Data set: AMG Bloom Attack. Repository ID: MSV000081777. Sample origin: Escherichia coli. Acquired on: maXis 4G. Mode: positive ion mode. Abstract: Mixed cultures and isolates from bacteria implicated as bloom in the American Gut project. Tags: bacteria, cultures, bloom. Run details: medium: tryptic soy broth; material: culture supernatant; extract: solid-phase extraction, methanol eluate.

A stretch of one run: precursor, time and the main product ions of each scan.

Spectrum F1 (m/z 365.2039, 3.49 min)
[148.074 : 1.000 | 242.080 : 0.599 | 363.169 : 0.472 | 266.130 : 0.414 | 252.124 : 0.282 | 149.076 : 0.145 | 298.131 : 0.137 | 243.082 : 0.132 | 107.049 : 0.125 | 277.200 : 0.122]

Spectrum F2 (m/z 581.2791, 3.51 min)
[581.276 : 1.000 | 531.749 : 0.128 | 396.189 : 0.101 | 532.243 : 0.064 | 217.118 : 0.050 | 532.744 : 0.049 | 480.190 : 0.048 | 115.088 : 0.047 | 395.697 : 0.047 | 227.128 : 0.047]

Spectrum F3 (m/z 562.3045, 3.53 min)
[431.170 : 1.000 | 130.064 : 0.669 | 257.107 : 0.635 | 245.105 : 0.561 | 249.161 : 0.406 | 432.167 : 0.329 | 221.165 : 0.288 | 344.183 : 0.285 | 256.104 : 0.251 | 295.164 : 0.238]

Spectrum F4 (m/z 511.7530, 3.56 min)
[500.244 : 1.000 | 500.750 : 0.667 | 491.240 : 0.358 | 481.083 : 0.174 | 244.139 : 0.157 | 362.184 : 0.152 | 463.300 : 0.141 | 501.253 : 0.131 | 245.112 : 0.121 | 280.079 : 0.119]

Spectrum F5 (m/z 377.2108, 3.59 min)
[120.080 : 1.000 | 166.086 : 0.992 | 148.074 : 0.336 | 229.151 : 0.323 | 192.075 : 0.249 | 315.146 : 0.249 | 184.132 : 0.242 | 220.064 : 0.178 | 287.161 : 0.158 | 287.148 : 0.155]

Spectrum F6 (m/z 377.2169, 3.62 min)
[377.222 : 1.000 | 148.073 : 0.292 | 242.085 : 0.279 | 166.082 : 0.231 | 162.090 : 0.212 | 131.008 : 0.170 | 220.071 : 0.167 | 232.133 : 0.154 | 103.053 : 0.151 | 365.149 : 0.147]

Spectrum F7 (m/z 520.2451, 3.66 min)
[520.242 : 1.000 | 463.702 : 0.448 | 464.203 : 0.217 | 136.075 : 0.069 | 315.139 : 0.066 | 329.116 : 0.054 | 392.675 : 0.050 | 147.042 : 0.047 | 326.106 : 0.047 | 371.147 : 0.046]

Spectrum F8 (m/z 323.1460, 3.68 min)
[323.145 : 1.000 | 136.930 : 0.058 | 317.088 : 0.057 | 161.105 : 0.056 | 268.106 : 0.053 | 144.062 : 0.051 | 131.081 : 0.047 | 251.132 : 0.044 | 91.052 : 0.041 | 277.136 : 0.040]

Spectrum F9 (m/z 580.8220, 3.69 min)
[235.144 : 1.000 | 344.181 : 0.201 | 236.142 : 0.153 | 207.147 : 0.107 | 227.103 : 0.093 | 455.264 : 0.089 | 86.093 : 0.072 | 342.180 : 0.063 | 101.066 : 0.056 | 211.145 : 0.056]

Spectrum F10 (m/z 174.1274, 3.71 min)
[174.129 : 1.000 | 132.078 : 0.245 | 150.005 : 0.220 | 144.078 : 0.137 | 152.064 : 0.134 | 150.992 : 0.105 | 125.962 : 0.094 | 143.058 : 0.094 | 92.904 : 0.087 | 149.012 : 0.083]

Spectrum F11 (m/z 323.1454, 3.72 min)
[323.146 : 1.000 | 317.093 : 0.216 | 251.120 : 0.123 | 269.123 : 0.100 | 273.995 : 0.086 | 299.129 : 0.086 | 184.073 : 0.081 | 280.158 : 0.078 | 264.799 : 0.076 | 208.106 : 0.071]

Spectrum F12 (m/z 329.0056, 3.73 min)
[98.983 : 1.000 | 168.081 : 0.286 | 130.062 : 0.256 | 174.992 : 0.206 | 188.070 : 0.193 | 212.069 : 0.189 | 244.127 : 0.136 | 281.148 : 0.123 | 267.117 : 0.116 | 195.086 : 0.113]

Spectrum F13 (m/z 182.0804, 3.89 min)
[182.083 : 1.000 | 159.966 : 0.132 | 149.047 : 0.126 | 167.072 : 0.112 | 161.027 : 0.096 | 164.070 : 0.087 | 150.080 : 0.084 | 165.101 : 0.084 | 156.055 : 0.081 | 152.094 : 0.076]

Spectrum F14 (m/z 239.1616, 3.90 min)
[239.162 : 1.000 | 214.114 : 0.145 | 149.007 : 0.117 | 218.975 : 0.117 | 223.938 : 0.103 | 129.062 : 0.089 | 156.033 : 0.089 | 139.037 : 0.086 | 230.071 : 0.084 | 137.130 : 0.078]

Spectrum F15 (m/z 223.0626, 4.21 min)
[223.063 : 1.000 | 209.019 : 0.324 | 95.085 : 0.309 | 201.974 : 0.245 | 158.208 : 0.230 | 138.056 : 0.223 | 190.997 : 0.223 | 176.980 : 0.216 | 205.050 : 0.201 | 166.966 : 0.194]

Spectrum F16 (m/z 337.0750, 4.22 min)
[337.074 : 1.000 | 265.136 : 0.311 | 257.994 : 0.189 | 119.080 : 0.165 | 331.122 : 0.160 | 180.078 : 0.155 | 323.191 : 0.151 | 281.005 : 0.146 | 334.091 : 0.146 | 335.225 : 0.146]

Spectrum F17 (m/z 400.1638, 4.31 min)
[400.166 : 1.000 | 270.100 : 0.138 | 283.114 : 0.115 | 354.165 : 0.093 | 327.176 : 0.086 | 284.136 : 0.084 | 248.134 : 0.083 | 148.078 : 0.073 | 229.986 : 0.071 | 381.308 : 0.064]

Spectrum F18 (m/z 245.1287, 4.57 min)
[245.131 : 1.000 | 120.075 : 0.226 | 221.783 : 0.226 | 226.183 : 0.221 | 217.135 : 0.197 | 135.122 : 0.178 | 206.946 : 0.173 | 174.078 : 0.163 | 119.070 : 0.149 | 201.049 : 0.144]

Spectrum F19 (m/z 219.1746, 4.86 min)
[219.176 : 1.000 | 186.984 : 0.075 | 188.072 : 0.073 | 156.085 : 0.070 | 171.096 : 0.066 | 190.095 : 0.066 | 202.118 : 0.062 | 121.099 : 0.058 | 177.112 : 0.058 | 84.955 : 0.056]

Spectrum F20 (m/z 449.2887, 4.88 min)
[449.285 : 1.000 | 135.081 : 0.060 | 332.667 : 0.045 | 398.024 : 0.045 | 179.051 : 0.043 | 401.232 : 0.042 | 175.020 : 0.041 | 337.156 : 0.039 | 321.009 : 0.038 | 117.074 : 0.037]

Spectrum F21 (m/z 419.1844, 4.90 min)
[419.182 : 1.000 | 167.022 : 0.128 | 343.197 : 0.125 | 150.026 : 0.103 | 172.994 : 0.103 | 245.002 : 0.100 | 306.130 : 0.097 | 138.128 : 0.082 | 225.241 : 0.082 | 284.001 : 0.076]

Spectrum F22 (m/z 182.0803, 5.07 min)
[182.082 : 1.000 | 164.070 : 0.224 | 165.074 : 0.115 | 163.091 : 0.108 | 165.165 : 0.095 | 93.054 : 0.088 | 133.972 : 0.088 | 138.060 : 0.088 | 123.087 : 0.085 | 162.001 : 0.081]

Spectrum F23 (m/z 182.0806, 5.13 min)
[182.083 : 1.000 | 138.066 : 0.205 | 160.051 : 0.114 | 164.073 : 0.109 | 110.067 : 0.100 | 168.061 : 0.100 | 125.062 : 0.094 | 123.091 : 0.091 | 125.105 : 0.088 | 163.087 : 0.088]

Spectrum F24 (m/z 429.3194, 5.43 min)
[429.320 : 1.000 | 251.056 : 0.119 | 154.075 : 0.080 | 198.993 : 0.080 | 192.879 : 0.073 | 286.139 : 0.068 | 173.090 : 0.064 | 122.077 : 0.062 | 80.944 : 0.059 | 160.067 : 0.055]

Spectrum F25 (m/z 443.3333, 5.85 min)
[443.333 : 1.000 | 185.107 : 0.066 | 423.345 : 0.054 | 219.113 : 0.049 | 158.066 : 0.048 | 249.029 : 0.044 | 328.181 : 0.044 | 77.000 : 0.042 | 261.084 : 0.037 | 269.135 : 0.037]

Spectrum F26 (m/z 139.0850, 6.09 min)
[139.085 : 1.000 | 121.072 : 0.283 | 82.017 : 0.104 | 85.988 : 0.079 | 116.975 : 0.079 | 128.961 : 0.079 | 126.965 : 0.061 | 122.081 : 0.039]

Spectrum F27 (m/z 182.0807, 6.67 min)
[182.083 : 1.000 | 165.076 : 0.198 | 110.065 : 0.119 | 164.075 : 0.119 | 156.070 : 0.099 | 138.077 : 0.092 | 110.051 : 0.082 | 153.131 : 0.082 | 96.081 : 0.078 | 139.086 : 0.075]

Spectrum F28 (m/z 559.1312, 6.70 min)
[559.130 : 1.000 | 357.071 : 0.091 | 373.083 : 0.056 | 360.195 : 0.055 | 223.063 : 0.045 | 226.050 : 0.045 | 301.208 : 0.032 | 374.110 : 0.031 | 285.010 : 0.030 | 371.102 : 0.026]

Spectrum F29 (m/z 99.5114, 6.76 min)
[97.008 : 1.000 | 99.513 : 0.386 | 88.024 : 0.162 | 89.146 : 0.127]

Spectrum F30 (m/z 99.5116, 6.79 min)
[97.008 : 1.000 | 79.995 : 0.355 | 88.022 : 0.285 | 97.024 : 0.192 | 92.104 : 0.173 | 88.999 : 0.150]
